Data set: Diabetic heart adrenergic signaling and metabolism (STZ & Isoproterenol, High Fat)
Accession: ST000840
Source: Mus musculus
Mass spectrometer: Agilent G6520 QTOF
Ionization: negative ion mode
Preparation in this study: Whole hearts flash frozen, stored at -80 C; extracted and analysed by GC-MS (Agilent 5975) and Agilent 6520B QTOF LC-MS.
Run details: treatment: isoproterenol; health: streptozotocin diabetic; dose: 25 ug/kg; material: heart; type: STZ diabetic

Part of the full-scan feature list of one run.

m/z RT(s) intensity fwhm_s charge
621.287 446 5.1e3 27 1
619.277 451 4.2e4 25 1
599.306 452 9.7e3 21 1
159.099 454 8.6e3 15 1
182.009 458 2.8e4 13 1
770.499 459 8.7e3 62 1
768.529 461 4.3e3 157 -
595.277 465 5.3e3 20 1
766.523 466 2.6e4 167 1
536.494 470 5.7e3 45 -
572.470 476 1.0e4 46 -
775.531 476 8.4e3 174 -
909.532 478 3.6e4 51 1
115.073 480 5.8e3 13 -
175.039 482 1.0e4 258 -
149.057 483 6.5e3 12 1
131.068 489 1.7e4 13 1
181.962 491 7.0e3 19 -
286.971 498 6.3e3 24 -
242.170 500 8.2e3 13 1
417.992 500 7.7e3 21 1
911.545 504 1.0e4 90 -
180.030 506 4.6e3 12 -
423.086 512 4.2e3 14 1
500.043 523 2.1e4 38 -
106.978 523 6.5e3 35 -
1023.998 524 4.4e3 11 -
501.038 525 3.0e4 38 1
625.055 525 9.2e3 35 -
626.051 526 1.4e4 34 1
1125.102 526 1.3e4 27 -
1186.612 526 8.0e3 28 -
1001.087 526 7.9e3 30 1
1125.601 526 5.2e3 26 -
749.066 527 1.1e5 34 1
124.004 528 3.4e6 38 1
874.078 528 1.0e5 32 1
624.053 528 5.2e4 34 -
117.053 528 1.2e4 11 -
753.060 528 5.1e3 35 -
249.017 529 1.7e5 37 1
499.042 529 1.5e5 37 -
374.029 529 2.1e4 39 1
999.089 529 1.8e4 30 1
1061.596 529 5.9e3 27 -
1187.109 529 5.6e3 26 2
1124.603 529 5.2e3 27 -
1126.100 530 1.0e4 28 -
1062.596 530 6.7e3 27 -
1198.599 530 4.7e3 34 -
1124.102 531 1.9e4 29 -
1044.993 531 1.3e4 33 -
1188.609 531 5.3e3 27 -
79.956 534 7.0e3 37 -
1197.600 535 4.3e3 34 2
1021.071 536 1.1e4 40 -
1023.068 538 4.9e3 40 -
896.059 541 2.6e4 42 1
1146.083 541 7.2e3 40 -
118.049 541 4.7e3 43 -
771.047 542 4.1e4 44 1
396.010 542 9.1e3 50 1
521.023 544 5.6e4 47 1
646.035 544 1.4e4 45 -
1043.053 544 6.4e3 14 1
885.532 545 1.6e5 70 1
918.041 546 1.1e4 13 1
793.028 547 2.1e4 13 1
668.016 547 6.5e3 12 1
957.581 547 5.5e3 27 1
940.021 547 5.4e3 12 1
1065.033 547 4.5e3 11 1
270.998 548 1.7e5 21 1
166.014 549 4.8e4 11 -
815.009 549 1.0e4 11 1
543.004 550 3.3e4 12 1
417.992 551 3.5e4 14 1
564.986 551 2.4e4 10 1
178.045 551 8.2e3 6 1
836.991 551 6.8e3 10 1
711.979 552 9.2e3 10 1
1032.525 552 6.5e3 19 1
858.973 552 5.0e3 8 1
699.461 553 7.0e3 30 1
586.038 553 5.1e3 12 1
475.949 554 5.5e3 11 -
439.046 555 1.6e4 15 1
314.033 556 7.0e3 28 -
292.052 557 6.2e4 21 1
196.024 557 1.6e4 12 1
497.003 557 5.5e3 15 1
131.079 558 2.7e4 22 1
181.961 558 1.4e4 38 -
151.998 558 9.4e3 12 1
183.959 558 5.6e3 42 -
174.084 559 1.9e4 20 -
460.099 559 1.2e4 17 1
127.048 560 5.8e4 25 -
350.009 560 1.0e4 21 -
352.007 560 4.4e3 20 -
145.058 561 5.0e5 25 1
178.014 561 2.2e4 9 1
109.038 561 7.0e3 25 -
518.057 562 6.5e3 16 -
313.106 563 7.0e4 16 1
128.034 563 2.2e4 28 1
481.154 563 9.5e3 14 -
539.115 563 5.5e3 15 -
373.060 563 4.4e3 17 -
203.015 564 3.5e4 21 -
342.132 564 5.7e3 17 -
335.088 565 1.5e4 18 1
205.012 565 1.2e4 20 -
371.063 565 1.2e4 16 -
227.059 565 1.2e4 24 1
503.135 565 4.2e3 14 1
167.039 566 6.6e4 25 1
249.040 566 4.6e3 17 -
357.069 570 7.2e3 18 -
393.045 571 4.7e3 18 1
207.037 572 9.3e3 19 -
224.997 572 8.4e3 23 1
124.994 573 8.9e3 9 -
568.256 582 7.3e3 19 -
122.964 591 8.8e3 33 -
188.934 592 1.1e4 29 -
228.926 592 4.7e3 27 -
141.013 593 1.5e4 54 -
104.033 594 8.3e3 21 1
246.892 595 5.5e3 30 -
176.040 600 5.7e3 24 -
153.024 601 4.6e3 19 -
325.100 604 4.8e3 31 1
131.043 606 1.0e4 26 1
212.016 609 5.1e3 30 -
154.058 615 4.0e4 34 -
92.926 621 8.0e3 26 -
701.462 621 7.5e3 20 1
699.462 624 1.6e4 21 1
270.792 625 5.4e3 17 -
213.048 626 1.2e4 9 -
266.798 626 5.3e3 16 -
232.114 626 5.3e3 8 -
300.033 627 8.3e3 10 1
268.795 627 8.2e3 17 -
94.923 627 5.0e3 28 -
441.124 627 4.4e3 25 -
868.546 628 1.2e4 26 1
861.534 628 1.0e4 31 1
304.091 628 5.3e3 8 -
834.513 629 3.4e4 113 1
188.935 636 7.9e3 37 -
246.893 637 5.1e3 32 -
193.003 638 4.9e3 16 1
171.023 640 7.2e3 13 -
89.023 640 6.1e3 13 -
186.041 641 2.6e5 13 -
1010.008 641 3.3e4 13 1
111.003 641 7.3e3 13 -
108.988 641 6.8e3 13 -
148.981 641 5.7e3 13 -
223.014 641 5.0e3 10 -
187.038 642 1.1e6 14 1
115.018 642 8.1e4 14 1
114.022 642 2.1e4 14 -
221.006 642 1.1e4 15 1
146.979 642 5.1e3 12 -
87.007 642 4.9e3 13 -
922.599 643 4.9e3 13 1
103.038 646 7.7e3 9 1
201.052 647 6.3e4 5 1
200.056 647 1.5e4 6 -
181.045 647 4.9e3 10 -
856.495 649 5.4e3 88 -
189.036 652 2.3e4 8 -
122.965 652 6.9e3 59 -
965.983 654 6.6e3 12 1
316.114 660 4.6e3 11 -
218.099 661 4.6e5 11 1
322.071 661 2.6e4 12 1
438.164 661 8.8e3 12 1
88.038 661 8.4e3 11 -
254.075 661 8.2e3 11 -
452.169 661 7.8e3 12 1
240.080 661 7.7e3 10 -
244.095 661 5.5e3 11 -
146.079 661 2.9e4 10 1
445.191 661 2.4e4 9 1
276.056 661 1.0e4 11 1
549.164 661 9.3e3 9 1
226.084 661 8.1e3 9 -
437.199 661 6.0e3 6 -
444.194 661 5.4e3 9 -
548.167 661 4.4e3 9 -
321.075 662 6.0e3 13 -
309.106 666 4.5e4 11 1
128.032 671 5.4e4 9 1
150.014 671 4.7e3 10 1
892.588 680 1.2e4 138 -
469.092 680 4.9e3 35 -
